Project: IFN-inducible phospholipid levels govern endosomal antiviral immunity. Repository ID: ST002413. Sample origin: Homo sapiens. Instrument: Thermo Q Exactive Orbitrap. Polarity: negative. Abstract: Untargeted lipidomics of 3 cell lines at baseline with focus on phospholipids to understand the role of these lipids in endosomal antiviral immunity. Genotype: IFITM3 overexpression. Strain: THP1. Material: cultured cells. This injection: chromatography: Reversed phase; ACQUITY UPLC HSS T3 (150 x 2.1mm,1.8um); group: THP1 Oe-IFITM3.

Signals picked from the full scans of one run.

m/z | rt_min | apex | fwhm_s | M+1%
215.1657 | 3.77 | 2.1e4 | 4 | -
183.0047 | 3.77 | 4.7e3 | 31 | -
1465.9727 | 3.77 | 4.7e3 | 6 | -
249.1502 | 3.77 | 4.4e3 | 6 | -
268.1931 | 3.78 | 1.3e4 | 58 | -
351.2042 | 3.78 | 7.6e3 | 5 | -
337.1883 | 3.78 | 6.0e3 | 4 | -
255.0888 | 3.79 | 1.6e4 | 27 | -
327.1651 | 3.80 | 4.4e3 | 16 | -
291.1828 | 3.81 | 7.9e3 | 5 | -
237.1174 | 3.82 | 3.3e4 | 3 | 16
541.2890 | 3.82 | 1.8e4 | 3 | 28
481.2674 | 3.82 | 1.0e4 | 4 | -
527.2734 | 3.82 | 8.1e3 | 5 | -
461.1839 | 3.83 | 5.0e3 | 4 | -
205.9625 | 3.83 | 4.6e3 | 27 | -
163.0398 | 3.85 | 1.1e4 | 4 | -
269.1771 | 3.85 | 7.6e3 | 67 | -
255.2477 | 3.85 | 5.0e3 | 23 | -
195.0664 | 3.85 | 4.5e3 | 8 | -
242.1848 | 3.86 | 4.9e3 | 12 | -
469.3667 | 3.86 | 4.7e3 | 2 | -
150.0668 | 3.87 | 2.3e4 | 14 | -
159.9388 | 3.87 | 1.4e4 | 123 | -
297.0484 | 3.87 | 1.3e4 | 2 | -
152.0349 | 3.87 | 8.2e3 | 18 | -
316.1890 | 3.87 | 4.7e3 | 9 | -
511.1852 | 3.90 | 1.5e4 | 21 | -
541.2891 | 3.90 | 1.5e4 | 3 | -
311.1703 | 3.90 | 6.0e3 | 5 | -
255.5905 | 3.90 | 5.5e3 | 4 | -
325.3127 | 3.91 | 4.8e3 | 31 | -
1265.9848 | 3.92 | 5.1e3 | 10 | -
158.9778 | 3.93 | 4.5e3 | 69 | -
288.9489 | 3.93 | 4.3e3 | 33 | -
180.0665 | 3.94 | 5.4e3 | 23 | -
512.1883 | 3.94 | 4.4e3 | 20 | -
262.0968 | 3.94 | 6.1e3 | 25 | -
327.1651 | 3.94 | 5.9e3 | 3 | -
249.1541 | 3.94 | 4.7e3 | 6 | -
370.9523 | 3.94 | 4.4e3 | 70 | -
381.0107 | 3.95 | 4.5e3 | 18 | -
254.9983 | 3.95 | 4.3e3 | 19 | -
255.2476 | 3.97 | 4.9e3 | 5 | -
339.3283 | 3.97 | 4.4e3 | 35 | -
277.1457 | 3.98 | 7.0e3 | 6 | -
162.9341 | 3.98 | 6.5e3 | 142 | -
224.1411 | 3.98 | 4.4e3 | 11 | -
352.9795 | 3.98 | 4.4e3 | 17 | -
182.9503 | 3.99 | 4.7e3 | 54 | -
283.1928 | 3.99 | 4.3e4 | 69 | 21
541.2891 | 3.99 | 3.0e4 | 3 | 24
215.0518 | 3.99 | 7.9e3 | 21 | -
1365.9774 | 3.99 | 6.7e3 | 19 | -
527.2733 | 4.00 | 1.3e4 | 3 | -
481.2674 | 4.00 | 7.8e3 | 2 | -
305.0245 | 4.00 | 6.4e3 | 52 | -
342.1300 | 4.00 | 4.7e3 | 15 | -
182.8615 | 4.00 | 4.3e3 | 22 | -
217.0398 | 4.01 | 2.4e4 | 324 | 12
1265.9842 | 4.01 | 5.7e3 | 19 | -
385.9659 | 4.01 | 5.1e3 | 57 | -
193.0871 | 4.02 | 2.9e4 | 6 | 17
269.1325 | 4.03 | 2.7e4 | 3 | 25
255.2474 | 4.03 | 5.3e3 | 3 | -
293.1443 | 4.04 | 1.4e4 | 3 | 20
418.9754 | 4.05 | 3.8e4 | 3 | -
462.9656 | 4.05 | 2.8e4 | 2 | -
392.9784 | 4.05 | 7.9e3 | 4 | -
271.9417 | 4.05 | 7.7e3 | 91 | -
327.2192 | 4.05 | 5.7e3 | 25 | -
525.2006 | 4.05 | 4.9e3 | 16 | -
265.1821 | 4.06 | 1.3e4 | 5 | -
311.2243 | 4.06 | 9.3e3 | 7 | -
298.2482 | 4.06 | 4.3e3 | 34 | -
297.0484 | 4.08 | 1.9e4 | 3 | -
219.9780 | 4.08 | 7.0e3 | 51 | -
242.1849 | 4.11 | 4.9e3 | 9 | -
445.1889 | 4.12 | 3.9e4 | 3 | 28
431.1728 | 4.12 | 1.4e4 | 3 | -
165.0191 | 4.12 | 6.7e3 | 33 | -
249.1503 | 4.13 | 3.3e4 | 3 | -
223.1345 | 4.14 | 3.6e4 | 4 | -
371.9502 | 4.14 | 4.6e3 | 47 | -
297.2084 | 4.15 | 7.9e3 | 39 | -
234.8729 | 4.15 | 4.6e3 | 27 | -
191.1078 | 4.16 | 3.7e4 | 17 | -
150.0668 | 4.16 | 2.5e4 | 10 | -
277.1821 | 4.16 | 1.7e4 | 4 | -
195.1392 | 4.16 | 1.1e4 | 5 | -
206.0938 | 4.16 | 5.1e3 | 35 | -
283.2120 | 4.17 | 1.9e4 | 55 | -
299.2241 | 4.17 | 7.3e3 | 6 | -
270.2088 | 4.18 | 3.3e4 | 4 | 18
282.2087 | 4.19 | 8.8e4 | 79 | -
335.2243 | 4.19 | 4.5e3 | 6 | -
207.1142 | 4.20 | 6.3e3 | 29 | -
221.0824 | 4.20 | 4.5e3 | 34 | -
253.1819 | 4.21 | 1.1e4 | 6 | -
297.0485 | 4.21 | 4.5e3 | 4 | -
